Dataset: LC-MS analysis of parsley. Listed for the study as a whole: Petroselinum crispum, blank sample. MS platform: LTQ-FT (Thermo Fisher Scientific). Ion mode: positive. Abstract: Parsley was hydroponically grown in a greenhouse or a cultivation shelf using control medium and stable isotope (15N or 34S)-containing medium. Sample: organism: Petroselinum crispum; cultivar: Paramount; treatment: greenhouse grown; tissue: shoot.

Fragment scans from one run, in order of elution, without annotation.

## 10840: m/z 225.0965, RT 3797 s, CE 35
strong (>30%): 183.918 207.016 209.080
medium (5-30%): 104.958 147.047 167.027 179.066 189.070 197.147 208.016

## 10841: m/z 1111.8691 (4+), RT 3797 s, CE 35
strong (>30%): 1518.605
medium (5-30%): 648.495 704.808 705.472 859.519 1012.781 1295.644 1364.010 1408.664 1519.283

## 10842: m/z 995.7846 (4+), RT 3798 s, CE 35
strong (>30%): 975.063 1069.906 1081.561 1130.092 1157.437 1215.961
medium (5-30%): 791.433 1070.926 1119.102 1206.781

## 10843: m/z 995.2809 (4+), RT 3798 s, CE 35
strong (>30%): 908.940 913.648 1069.523 1080.600 1130.116 1186.622 1214.864
medium (5-30%): 724.969 909.555 975.241

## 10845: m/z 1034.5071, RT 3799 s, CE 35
strong (>30%): 1000.333 1018.288

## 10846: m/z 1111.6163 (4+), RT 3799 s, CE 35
strong (>30%): 705.074 1518.349 1519.025
medium (5-30%): 648.401 695.823 1012.844 1363.936 1409.728 1550.530 1575.016

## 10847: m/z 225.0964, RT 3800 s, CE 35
strong (>30%): 207.048 209.119
medium (5-30%): 147.068 164.935 178.988 182.970 183.930 189.097 197.119 208.143

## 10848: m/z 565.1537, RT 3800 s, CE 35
strong (>30%): 271.128 433.131
medium (5-30%): 507.760 535.349
weak (<5%): 536.484 550.317

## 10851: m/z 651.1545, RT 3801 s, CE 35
strong (>30%): 271.116 519.083
medium (5-30%): 565.097
weak (<5%): 433.155

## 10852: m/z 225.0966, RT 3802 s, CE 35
strong (>30%): 207.077 209.166
medium (5-30%): 104.938 164.831 179.086 183.159 183.980 189.082 197.194 208.227

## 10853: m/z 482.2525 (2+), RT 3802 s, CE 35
strong (>30%): 401.210 801.310
medium (5-30%): 261.288 262.016 424.221 443.364 446.248 464.189 467.351 473.400

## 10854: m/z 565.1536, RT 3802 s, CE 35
strong (>30%): 271.024 432.988
medium (5-30%): 535.234
weak (<5%): 507.903

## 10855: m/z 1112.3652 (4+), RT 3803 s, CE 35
strong (>30%): 704.919 1518.563
medium (5-30%): 648.476 859.539 1012.619 1050.559 1364.474 1408.564 1519.348

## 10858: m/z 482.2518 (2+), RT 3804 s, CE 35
strong (>30%): 401.410 464.315 801.435
medium (5-30%): 262.141 400.722 437.072 454.964 465.363 473.016 541.442

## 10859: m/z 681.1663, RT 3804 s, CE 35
strong (>30%): 301.161 549.176
medium (5-30%): 286.080 595.098
weak (<5%): 463.225

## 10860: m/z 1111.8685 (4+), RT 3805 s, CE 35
strong (>30%): 1012.729 1518.394
medium (5-30%): 648.421 704.869 1067.376 1363.870 1408.729 1409.487 1486.128
weak (<5%): 1050.287

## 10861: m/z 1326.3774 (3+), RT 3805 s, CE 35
strong (>30%): 1356.190 1369.340 1462.276 1475.986 1603.768 1617.234
medium (5-30%): 1036.330 1370.176 1419.009 1475.218

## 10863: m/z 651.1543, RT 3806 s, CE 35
strong (>30%): 271.036 519.115
weak (<5%): 433.131 565.055

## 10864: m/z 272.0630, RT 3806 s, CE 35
strong (>30%): 152.894 153.974 229.040 253.171
medium (5-30%): 119.003 145.003 254.148 255.158

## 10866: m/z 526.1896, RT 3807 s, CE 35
strong (>30%): 354.152 363.422 491.095 508.090
medium (5-30%): 251.198 338.238 468.371 480.516 495.046 516.542

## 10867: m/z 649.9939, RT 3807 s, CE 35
strong (>30%): 271.233 399.862 506.587 510.332 605.443 631.180 632.167 634.574
medium (5-30%): 614.615 617.509

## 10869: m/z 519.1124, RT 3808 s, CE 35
strong (>30%): 271.066
medium (5-30%): 433.057

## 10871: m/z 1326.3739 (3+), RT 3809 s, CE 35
strong (>30%): 1356.259 1369.475 1475.519 1603.717 1617.200
medium (5-30%): 1405.696 1418.938 1462.384 1618.079 1748.001

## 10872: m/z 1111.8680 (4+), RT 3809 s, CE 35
strong (>30%): 1518.304
medium (5-30%): 569.554 591.930 648.379 704.871 859.472 1012.468 1143.727 1363.680 1408.634

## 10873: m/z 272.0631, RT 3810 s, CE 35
strong (>30%): 152.946 254.138
medium (5-30%): 153.980 212.100 226.035 229.050 230.061 244.122 253.066 255.093

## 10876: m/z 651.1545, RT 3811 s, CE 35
strong (>30%): 271.060 272.056 520.160
medium (5-30%): 476.171 519.085 566.177
weak (<5%): 434.019

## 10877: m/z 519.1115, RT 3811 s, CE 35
strong (>30%): 271.044
medium (5-30%): 433.099

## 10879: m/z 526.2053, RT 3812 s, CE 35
strong (>30%): 325.076 365.170 445.265 482.417 490.781 508.277 509.185 517.149
medium (5-30%): 270.930 468.245

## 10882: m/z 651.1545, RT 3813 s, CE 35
strong (>30%): 271.054 272.051 519.250 520.246
medium (5-30%): 434.179 566.193

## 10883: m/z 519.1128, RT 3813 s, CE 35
strong (>30%): 271.071
medium (5-30%): 433.064

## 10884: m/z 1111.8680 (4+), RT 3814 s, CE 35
strong (>30%): 704.879 1518.322
medium (5-30%): 648.358 1012.568 1363.688 1408.742 1574.713
weak (<5%): 339.169 535.423 640.026

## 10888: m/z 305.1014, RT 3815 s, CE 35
strong (>30%): 202.942

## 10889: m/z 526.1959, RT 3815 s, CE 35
strong (>30%): 369.269 422.267 426.163 450.359 454.165 486.173 490.580 506.828 508.383 509.681

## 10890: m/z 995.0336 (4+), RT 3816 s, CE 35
strong (>30%): 833.339 975.928 977.327 1067.553 1069.974 1119.441 1157.707 1215.717
medium (5-30%): 624.567 904.724

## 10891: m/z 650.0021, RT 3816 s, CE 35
strong (>30%): 475.129 521.608 613.310 631.287 632.254
medium (5-30%): 271.286 501.463 533.292 550.857 604.519

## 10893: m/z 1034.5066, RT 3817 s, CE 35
strong (>30%): 998.329 1016.341
medium (5-30%): 836.372

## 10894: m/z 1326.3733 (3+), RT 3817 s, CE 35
strong (>30%): 1356.351 1462.467 1604.258 1617.526
medium (5-30%): 1036.082 1357.098 1369.542 1405.747 1406.516 1476.316

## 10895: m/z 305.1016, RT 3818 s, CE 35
strong (>30%): 202.982

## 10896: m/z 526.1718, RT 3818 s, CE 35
strong (>30%): 362.213 425.506 445.188 508.003
medium (5-30%): 199.002 270.107 278.340 336.069 374.105 468.156

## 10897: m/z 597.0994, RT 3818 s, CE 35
strong (>30%): 433.192 553.203
medium (5-30%): 453.221 465.101 516.049 516.930 537.292 539.403 578.434 579.288

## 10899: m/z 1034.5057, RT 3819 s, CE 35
strong (>30%): 998.357 1016.334

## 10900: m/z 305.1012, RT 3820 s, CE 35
strong (>30%): 202.947

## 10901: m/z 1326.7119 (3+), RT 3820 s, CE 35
strong (>30%): 1356.323 1369.549 1405.816 1462.451 1475.920 1603.748 1604.358 1617.266
medium (5-30%): 1036.193 1475.239

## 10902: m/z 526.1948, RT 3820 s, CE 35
strong (>30%): 295.302 391.910 482.239 484.893 490.413 508.269 509.318 517.265
medium (5-30%): 239.087 364.733

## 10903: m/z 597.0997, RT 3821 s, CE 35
strong (>30%): 433.137 553.152 579.332
medium (5-30%): 303.037 389.158 435.190 453.167 465.329 509.423 543.641

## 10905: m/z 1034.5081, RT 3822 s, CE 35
strong (>30%): 998.249 1016.379
medium (5-30%): 836.220

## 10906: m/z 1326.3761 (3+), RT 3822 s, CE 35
strong (>30%): 1356.445 1406.243 1462.540 1604.067
medium (5-30%): 1036.073 1369.938 1476.218 1604.965 1617.101 1618.078

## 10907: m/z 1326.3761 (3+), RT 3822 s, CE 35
strong (>30%): 1356.350 1369.545 1405.772 1462.133 1462.824 1475.470 1476.150 1603.732 1604.384 1617.148

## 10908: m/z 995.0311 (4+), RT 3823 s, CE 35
strong (>30%): 908.609 910.018 913.979 977.161 1067.432 1069.604 1130.219 1157.171 1201.395 1214.873

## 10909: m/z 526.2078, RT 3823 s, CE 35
strong (>30%): 388.350 467.504 468.403 480.465 508.238 509.174
medium (5-30%): 209.177 397.041 482.296 505.322

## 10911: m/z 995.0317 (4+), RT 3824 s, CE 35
strong (>30%): 909.499 1069.617 1080.588
medium (5-30%): 620.941 975.529 977.240 1067.647 1130.133 1156.809 1202.179

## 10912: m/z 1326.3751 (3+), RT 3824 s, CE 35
strong (>30%): 1356.455 1462.487 1603.725 1604.338
medium (5-30%): 1036.180 1369.681 1405.778 1475.693 1476.405 1617.614

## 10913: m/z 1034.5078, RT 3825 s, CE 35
strong (>30%): 999.252 1017.330
medium (5-30%): 837.615
weak (<5%): 519.394

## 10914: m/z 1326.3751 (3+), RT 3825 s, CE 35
strong (>30%): 1356.223 1369.748 1462.554 1475.498 1603.982 1617.111
medium (5-30%): 1036.327 1406.216 1418.997 1618.005

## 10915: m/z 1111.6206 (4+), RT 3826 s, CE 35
strong (>30%): 1518.432
medium (5-30%): 591.760 648.455 704.839 1012.719 1050.463 1363.758 1408.760 1575.003
weak (<5%): 1519.465

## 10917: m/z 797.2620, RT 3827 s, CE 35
strong (>30%): 271.095
medium (5-30%): 313.061 519.101 647.243 665.094

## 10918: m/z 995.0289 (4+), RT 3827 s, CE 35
strong (>30%): 909.860 914.149 975.244 1069.516 1080.549
medium (5-30%): 859.344 1066.901 1067.662 1130.379 1370.220

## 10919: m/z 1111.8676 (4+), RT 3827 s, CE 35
strong (>30%): 1518.550
medium (5-30%): 705.073 1012.707 1050.405 1295.640 1363.822 1517.861
weak (<5%): 695.771 1521.205

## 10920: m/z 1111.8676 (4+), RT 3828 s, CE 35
strong (>30%): 1518.648 1519.446
medium (5-30%): 591.855 648.501 696.023 704.851 705.514 1012.631 1013.255 1364.149

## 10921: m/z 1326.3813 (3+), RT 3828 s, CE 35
strong (>30%): 1356.841 1462.658 1604.541
medium (5-30%): 771.087 1405.716 1406.422 1463.403 1476.463 1603.709 1618.133

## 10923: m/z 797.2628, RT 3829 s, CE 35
strong (>30%): 271.016 665.119
medium (5-30%): 313.166 359.036 519.124 647.281

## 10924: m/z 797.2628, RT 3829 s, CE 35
strong (>30%): 271.046 272.082 666.221
medium (5-30%): 313.250 648.277 665.397
weak (<5%): 314.158

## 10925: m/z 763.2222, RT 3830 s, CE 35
strong (>30%): 271.031 519.194 745.399
medium (5-30%): 425.289 533.204 572.070 600.494 674.291 718.818 731.235

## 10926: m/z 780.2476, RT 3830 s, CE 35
strong (>30%): 598.861 762.293
medium (5-30%): 385.303 388.925 545.533 618.431 630.425 634.485 662.183 763.326

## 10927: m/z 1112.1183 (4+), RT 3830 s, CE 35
strong (>30%): 1518.292 1518.930
medium (5-30%): 591.677 592.310 648.380 704.770 859.447 1012.678 1363.800 1408.746

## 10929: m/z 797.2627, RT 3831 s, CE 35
strong (>30%): 271.047 665.160
medium (5-30%): 313.163 647.211

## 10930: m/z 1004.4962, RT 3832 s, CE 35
strong (>30%): 986.314
medium (5-30%): 857.386 968.299
weak (<5%): 824.456

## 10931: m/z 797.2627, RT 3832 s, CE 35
strong (>30%): 271.073 272.021 666.146
medium (5-30%): 313.087 314.167 648.302 665.338

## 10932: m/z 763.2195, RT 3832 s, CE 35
strong (>30%): 271.109 519.135 745.353
medium (5-30%): 287.207 383.663 433.072 475.280 566.087 628.111 719.335

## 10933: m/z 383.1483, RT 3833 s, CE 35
strong (>30%): 291.153 323.108
medium (5-30%): 161.060 295.121 337.123 364.300 365.295
weak (<5%): 136.979 243.137 325.236

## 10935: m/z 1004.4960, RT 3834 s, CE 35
strong (>30%): 986.169
medium (5-30%): 308.075 968.175

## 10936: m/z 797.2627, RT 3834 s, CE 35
strong (>30%): 271.014 272.146 666.196
medium (5-30%): 313.077 314.258 647.285 648.243 665.219
weak (<5%): 359.128

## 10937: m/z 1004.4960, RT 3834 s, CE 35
strong (>30%): 987.401
medium (5-30%): 308.002 969.365 986.776

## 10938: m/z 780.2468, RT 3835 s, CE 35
strong (>30%): 598.923
medium (5-30%): 271.244 340.878 505.029 542.267 582.292 617.518 668.117 736.152 762.162

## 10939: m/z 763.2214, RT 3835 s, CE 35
strong (>30%): 271.094 424.731 519.094 676.666 718.378 719.504 745.457
medium (5-30%): 391.156 642.083 731.274

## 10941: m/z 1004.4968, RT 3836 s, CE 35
strong (>30%): 986.357
medium (5-30%): 308.124 857.432 968.476 985.734
weak (<5%): 806.472

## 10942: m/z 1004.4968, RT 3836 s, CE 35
strong (>30%): 987.310
medium (5-30%): 825.506 969.280 986.594

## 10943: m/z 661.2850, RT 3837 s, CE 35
strong (>30%): 323.312 629.166 643.164
medium (5-30%): 257.169 271.197 391.315 405.222 514.222 585.411 611.295

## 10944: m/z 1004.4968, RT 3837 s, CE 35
strong (>30%): 988.338
medium (5-30%): 970.277

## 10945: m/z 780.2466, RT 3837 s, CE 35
strong (>30%): 599.064 617.470 762.260
medium (5-30%): 423.349 434.751 467.171 618.512 630.796 698.226 699.840

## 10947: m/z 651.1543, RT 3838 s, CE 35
strong (>30%): 271.040 519.131
medium (5-30%): 565.053
weak (<5%): 433.060

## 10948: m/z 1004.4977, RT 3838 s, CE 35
strong (>30%): 987.424
medium (5-30%): 843.406 969.214 986.817
weak (<5%): 308.010

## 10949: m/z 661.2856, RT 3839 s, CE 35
strong (>30%): 323.128 514.205 629.311 643.281
medium (5-30%): 257.215 271.241 391.275 405.232 585.168 611.279

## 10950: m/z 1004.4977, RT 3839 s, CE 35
strong (>30%): 988.211
medium (5-30%): 970.421
weak (<5%): 310.029

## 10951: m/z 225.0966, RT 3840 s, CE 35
strong (>30%): 207.026 209.087
medium (5-30%): 104.987 147.015 164.926 179.056 182.939 183.935 189.066 197.232

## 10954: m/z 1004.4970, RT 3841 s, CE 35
strong (>30%): 988.324
weak (<5%): 308.202 826.403

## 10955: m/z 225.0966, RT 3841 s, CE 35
strong (>30%): 207.041 209.027
medium (5-30%): 137.039 165.038 169.129 179.164 184.002 188.954 195.099 208.071

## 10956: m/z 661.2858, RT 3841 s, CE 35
strong (>30%): 323.246 629.219 643.209
medium (5-30%): 257.266 271.182 405.224 514.260 526.166 585.357 611.351

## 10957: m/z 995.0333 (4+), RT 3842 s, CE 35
strong (>30%): 831.463 832.793 873.677 909.042 933.956 977.299 1080.506 1130.162 1157.198 1214.808

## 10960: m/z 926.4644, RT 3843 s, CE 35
strong (>30%): 764.282
medium (5-30%): 643.321 675.398 746.371 890.326
weak (<5%): 872.226

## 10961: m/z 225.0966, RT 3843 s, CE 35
strong (>30%): 183.967 206.983 209.093
medium (5-30%): 104.981 147.078 164.957 179.133 182.881 189.147 208.008

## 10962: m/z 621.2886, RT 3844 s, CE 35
strong (>30%): 237.126 437.869 449.213 459.440 579.092 585.269 602.642 603.327
medium (5-30%): 562.185 591.487

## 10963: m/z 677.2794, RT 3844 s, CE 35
strong (>30%): 403.171 659.204
medium (5-30%): 269.207 323.171 530.221 601.261 627.002 633.251 641.248 645.165

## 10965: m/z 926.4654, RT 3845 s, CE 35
strong (>30%): 764.336
medium (5-30%): 643.392 675.476 746.305 890.328
weak (<5%): 872.415

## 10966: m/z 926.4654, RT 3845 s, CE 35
strong (>30%): 765.343
medium (5-30%): 644.479 675.605 676.426 747.321 764.479 873.474 891.471

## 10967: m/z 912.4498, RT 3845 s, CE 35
strong (>30%): 750.347
medium (5-30%): 629.242 661.299 732.354 876.353
weak (<5%): 858.433

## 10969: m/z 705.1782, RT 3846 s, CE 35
strong (>30%): 639.051 647.547 648.559 661.277 669.640 686.531 687.355
medium (5-30%): 270.188 573.939 668.494

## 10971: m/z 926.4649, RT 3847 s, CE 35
strong (>30%): 764.335
medium (5-30%): 643.341 675.448 746.397 890.345
weak (<5%): 872.344

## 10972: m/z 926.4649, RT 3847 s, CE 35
strong (>30%): 765.379
medium (5-30%): 644.407 676.357 747.418 764.448 873.367 891.331

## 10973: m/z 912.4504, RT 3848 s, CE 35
strong (>30%): 750.330
medium (5-30%): 661.446 732.290
weak (<5%): 629.404 858.389 876.453
